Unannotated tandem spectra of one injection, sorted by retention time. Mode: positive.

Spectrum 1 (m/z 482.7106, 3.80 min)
137.0600 = 106; 147.0441 = 119; 175.0746 = 142; 277.0877 = 122; 297.1202 = 116; 309.1134 = 192; 320.0930 = 144; 321.0989 = 191; 336.1226 = 999; 337.1261 = 217; 450.2026 = 119; 460.1869 = 136; 463.3902 = 90; 478.1958 = 322

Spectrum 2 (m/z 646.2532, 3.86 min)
137.0598 = 244; 187.0763 = 131; 201.0916 = 198; 297.1134 = 999; 298.1157 = 211; 299.1262 = 107; 321.1111 = 284; 323.1277 = 115; 333.1118 = 111; 335.1279 = 222; 336.1247 = 496; 337.1283 = 149; 643.3109 = 269; 644.3172 = 101

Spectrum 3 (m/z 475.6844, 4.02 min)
141.0653 = 177; 165.0918 = 100; 174.0922 = 85; 227.1207 = 71; 241.0965 = 81; 255.1134 = 412; 292.0975 = 150; 299.1388 = 64; 301.1193 = 76; 320.0921 = 188; 321.1007 = 310; 336.1233 = 999; 337.1270 = 232; 348.2918 = 158

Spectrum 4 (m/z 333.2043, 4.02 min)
91.0534 = 56; 109.1016 = 58; 217.1311 = 59; 218.8686 = 59; 275.0942 = 89; 278.0814 = 244; 292.0961 = 664; 293.1011 = 110; 304.0955 = 217; 306.0750 = 394; 320.0920 = 999; 321.0986 = 867; 322.1053 = 72; 333.2073 = 141

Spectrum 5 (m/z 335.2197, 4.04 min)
86.0964 = 235; 87.0995 = 57; 123.0433 = 176; 278.0809 = 157; 292.0960 = 609; 293.1011 = 174; 304.0996 = 231; 306.0768 = 506; 307.0837 = 90; 318.0753 = 59; 320.0927 = 999; 321.0990 = 865; 322.1042 = 206; 333.2027 = 47

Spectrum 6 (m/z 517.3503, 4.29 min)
123.0567 = 94; 141.0662 = 154; 142.9374 = 29; 357.2783 = 65; 413.2370 = 61; 417.3095 = 35; 431.2473 = 200; 432.2499 = 50; 449.2580 = 156; 450.2641 = 39; 459.3235 = 110; 467.2696 = 32; 515.3354 = 94; 517.3497 = 999

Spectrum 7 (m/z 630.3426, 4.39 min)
321.0983 = 45; 336.1234 = 999; 337.1263 = 232; 630.3431 = 266

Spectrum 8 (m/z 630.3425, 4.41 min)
321.1024 = 49; 336.1234 = 999; 337.1269 = 245; 630.3425 = 190

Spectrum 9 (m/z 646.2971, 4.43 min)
297.1124 = 66; 321.1061 = 63; 333.2032 = 246; 334.1415 = 999; 334.2050 = 62; 335.1437 = 208; 335.2184 = 52; 336.1216 = 213; 337.1221 = 64; 337.2359 = 276; 338.2387 = 71; 339.2519 = 52; 348.1584 = 70; 644.0078 = 52

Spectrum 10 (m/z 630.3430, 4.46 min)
321.0993 = 46; 336.1234 = 999; 337.1269 = 225; 630.3417 = 276

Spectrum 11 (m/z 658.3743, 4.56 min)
307.0811 = 81; 322.1074 = 999; 323.1135 = 197; 324.1151 = 40; 333.1316 = 85; 336.1248 = 254; 337.1337 = 87; 347.2214 = 55; 349.1668 = 44; 378.1575 = 97; 655.3448 = 66; 655.3999 = 43; 656.3389 = 41; 658.3730 = 448

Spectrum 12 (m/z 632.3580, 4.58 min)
336.1231 = 999; 337.1273 = 244; 630.3410 = 48; 632.3575 = 260
